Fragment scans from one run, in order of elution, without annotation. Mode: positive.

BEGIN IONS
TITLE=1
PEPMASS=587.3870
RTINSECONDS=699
59.049 83
171.137 54
232.916 60
261.090 58
307.187 69
317.096 58
385.309 54
396.190 56
433.194 54
505.203 63
530.122 56
546.091 81
560.295 88
569.351 100
END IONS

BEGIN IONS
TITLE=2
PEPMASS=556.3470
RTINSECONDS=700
89.064 34
179.114 20
283.268 49
295.174 24
311.316 30
341.212 22
347.003 24
371.232 21
414.003 21
459.229 23
472.295 23
510.339 22
539.397 26
543.953 100
END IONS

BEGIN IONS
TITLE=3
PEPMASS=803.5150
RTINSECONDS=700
333.701 2
367.151 3
408.799 2
415.359 3
436.186 2
457.259 2
473.356 3
503.322 2
629.021 2
650.364 2
659.348 4
725.271 2
768.471 2
803.517 100
END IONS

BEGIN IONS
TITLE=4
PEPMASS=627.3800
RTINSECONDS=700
89.058 64
101.102 42
131.081 46
173.125 31
175.138 35
201.146 42
209.165 40
257.183 42
309.193 33
415.273 100
475.823 39
508.302 32
588.427 39
599.880 32
END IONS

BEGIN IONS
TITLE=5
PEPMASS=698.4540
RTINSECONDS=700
134.084 21
154.132 31
245.121 62
252.179 25
386.211 20
530.275 22
556.823 33
578.357 26
628.444 56
647.702 26
664.454 35
673.303 26
676.722 22
698.451 100
END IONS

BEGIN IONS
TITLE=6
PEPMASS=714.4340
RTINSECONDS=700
115.114 70
146.131 94
173.158 48
185.122 100
252.204 59
262.232 54
356.054 63
385.332 59
542.805 70
618.453 63
673.372 72
684.382 61
685.818 76
696.121 78
END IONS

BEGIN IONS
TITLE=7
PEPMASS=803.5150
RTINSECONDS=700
85.030 2
233.188 2
239.148 4
326.194 2
377.782 2
478.778 2
487.106 4
516.002 2
554.760 5
723.279 2
725.637 3
731.310 2
760.479 2
803.524 100
END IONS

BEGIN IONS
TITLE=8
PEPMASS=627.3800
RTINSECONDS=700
115.083 10
133.080 17
174.119 18
179.110 10
180.107 12
233.172 10
237.158 12
350.250 14
415.261 16
526.396 11
539.225 11
598.896 28
606.373 10
627.385 100
END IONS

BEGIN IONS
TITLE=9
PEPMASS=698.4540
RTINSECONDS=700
103.078 52
281.182 52
361.793 58
376.697 63
420.351 52
428.143 100
517.760 65
545.303 54
613.643 73
636.427 69
650.710 58
664.455 79
671.412 83
698.446 65
END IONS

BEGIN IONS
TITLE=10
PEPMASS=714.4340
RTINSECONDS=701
130.040 28
143.107 38
209.085 46
236.137 26
332.200 41
465.210 34
498.909 26
587.342 43
632.072 32
634.563 31
646.512 43
654.726 100
686.443 26
702.070 28
END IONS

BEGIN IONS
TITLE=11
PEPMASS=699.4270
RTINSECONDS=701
113.128 81
191.136 100
207.131 59
207.173 45
277.214 53
279.137 57
341.960 49
483.811 47
536.795 45
571.201 43
571.281 47
613.828 53
625.608 49
654.449 51
END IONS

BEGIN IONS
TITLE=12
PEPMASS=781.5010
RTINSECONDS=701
350.001 57
355.168 57
382.165 64
447.766 52
455.271 60
468.295 74
519.312 100
596.544 69
608.317 57
640.944 75
645.728 60
700.919 64
741.122 69
743.579 57
END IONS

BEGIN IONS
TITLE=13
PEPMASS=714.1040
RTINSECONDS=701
307.265 7
333.153 7
376.314 7
389.752 7
401.307 7
496.774 9
512.976 7
515.230 7
520.940 7
538.771 9
656.331 9
667.944 9
701.411 9
714.104 100
END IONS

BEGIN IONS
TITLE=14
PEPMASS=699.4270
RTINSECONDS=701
255.088 10
277.222 10
352.269 7
427.846 7
439.028 8
460.296 10
489.970 7
497.828 7
538.423 8
562.214 11
579.235 7
598.658 7
691.555 7
699.420 100
END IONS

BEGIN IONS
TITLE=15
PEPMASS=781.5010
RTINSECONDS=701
247.162 3
321.138 3
322.147 3
343.210 4
495.999 4
520.915 10
549.311 4
557.333 4
592.381 4
607.237 3
703.643 7
707.456 4
743.769 3
781.495 100
END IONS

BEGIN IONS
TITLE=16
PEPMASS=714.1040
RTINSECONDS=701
173.157 61
247.155 40
371.317 100
379.855 42
459.219 44
573.489 42
583.212 42
588.873 40
620.924 42
637.918 56
648.914 44
674.339 55
686.737 53
714.100 61
END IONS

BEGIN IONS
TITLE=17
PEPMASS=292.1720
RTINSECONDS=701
58.064 28
91.052 100
105.068 29
117.078 43
140.069 33
153.074 26
157.065 40
187.069 45
210.127 32
222.123 37
251.132 30
262.165 26
263.165 40
264.170 33
END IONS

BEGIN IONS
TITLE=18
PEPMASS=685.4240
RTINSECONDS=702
164.116 56
229.189 88
253.171 60
271.278 77
335.142 56
342.019 72
505.118 63
509.196 86
545.030 100
545.459 58
599.329 60
604.982 65
651.297 74
665.408 72
END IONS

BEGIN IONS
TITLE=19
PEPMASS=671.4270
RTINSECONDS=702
207.101 34
377.077 34
410.365 41
434.791 50
443.197 32
474.182 39
483.199 32
491.309 31
560.200 46
582.578 33
604.279 46
625.423 43
631.419 100
631.437 48
END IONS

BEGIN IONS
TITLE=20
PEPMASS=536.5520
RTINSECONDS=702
233.185 48
239.241 100
242.203 39
256.268 27
257.972 43
267.265 78
298.353 33
316.195 38
348.688 60
369.226 30
381.220 38
471.332 26
476.428 36
491.387 56
END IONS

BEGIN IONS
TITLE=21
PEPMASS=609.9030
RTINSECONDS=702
131.069 45
189.059 43
206.900 57
264.170 52
265.120 69
281.105 85
310.118 37
420.302 100
511.320 32
543.676 48
551.260 48
576.382 100
576.915 49
581.355 35
END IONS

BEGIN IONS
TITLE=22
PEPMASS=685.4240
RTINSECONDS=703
71.943 41
247.725 50
301.084 41
329.172 41
450.211 57
524.293 62
537.823 57
557.307 43
563.117 57
603.006 55
644.953 62
645.890 47
666.750 100
678.273 55
END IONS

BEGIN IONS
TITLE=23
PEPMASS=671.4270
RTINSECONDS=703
59.052 78
127.109 100
177.106 82
182.087 67
241.224 49
274.139 49
415.037 47
419.207 47
460.894 73
502.256 61
574.495 84
582.358 49
605.275 57
631.409 49
END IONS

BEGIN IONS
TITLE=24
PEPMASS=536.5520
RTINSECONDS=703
184.208 67
235.177 52
239.236 52
239.251 59
267.279 78
283.278 72
332.181 74
360.330 100
407.318 57
455.003 76
479.266 63
485.363 57
495.343 87
509.396 67
END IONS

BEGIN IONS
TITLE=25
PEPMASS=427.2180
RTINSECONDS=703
119.020 14
142.941 21
171.004 29
189.014 16
189.023 51
205.151 15
301.137 100
301.152 46
302.154 15
315.116 61
315.127 37
387.209 13
387.227 18
387.250 20
END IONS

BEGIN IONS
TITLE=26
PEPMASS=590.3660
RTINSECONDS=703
180.115 63
186.136 61
288.708 61
312.958 53
315.205 49
346.104 51
359.214 67
401.248 57
416.953 59
471.345 53
505.324 57
506.385 98
517.352 53
573.407 100
END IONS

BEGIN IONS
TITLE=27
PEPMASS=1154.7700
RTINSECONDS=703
173.039 52
207.067 75
234.097 73
378.128 79
396.162 69
397.160 44
774.461 52
794.419 50
810.458 100
817.649 77
867.552 50
1096.094 46
1111.756 65
1142.991 52
END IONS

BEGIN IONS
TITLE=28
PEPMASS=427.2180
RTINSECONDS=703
95.055 15
168.105 19
171.014 12
172.009 17
189.019 100
301.138 35
301.149 68
302.146 30
315.117 18
315.126 35
316.124 32
358.902 31
387.253 15
387.283 14
END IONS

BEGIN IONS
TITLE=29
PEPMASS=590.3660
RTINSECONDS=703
81.076 84
116.054 47
117.094 48
133.088 58
165.127 47
282.283 42
294.202 63
452.311 42
461.210 56
475.289 42
508.559 42
554.229 42
554.370 100
584.369 45
END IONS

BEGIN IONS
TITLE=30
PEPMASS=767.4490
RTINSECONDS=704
231.153 1
247.205 1
338.879 1
368.151 1
401.187 1
490.302 1
494.725 1
496.246 1
574.361 1
609.323 1
650.089 1
660.315 1
726.934 1
767.458 100
END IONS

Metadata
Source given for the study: cover crops
Preparation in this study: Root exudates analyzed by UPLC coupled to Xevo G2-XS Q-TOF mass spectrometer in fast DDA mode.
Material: root exudate
Study: CoverCrop RootExudates LCMS/MS DDA
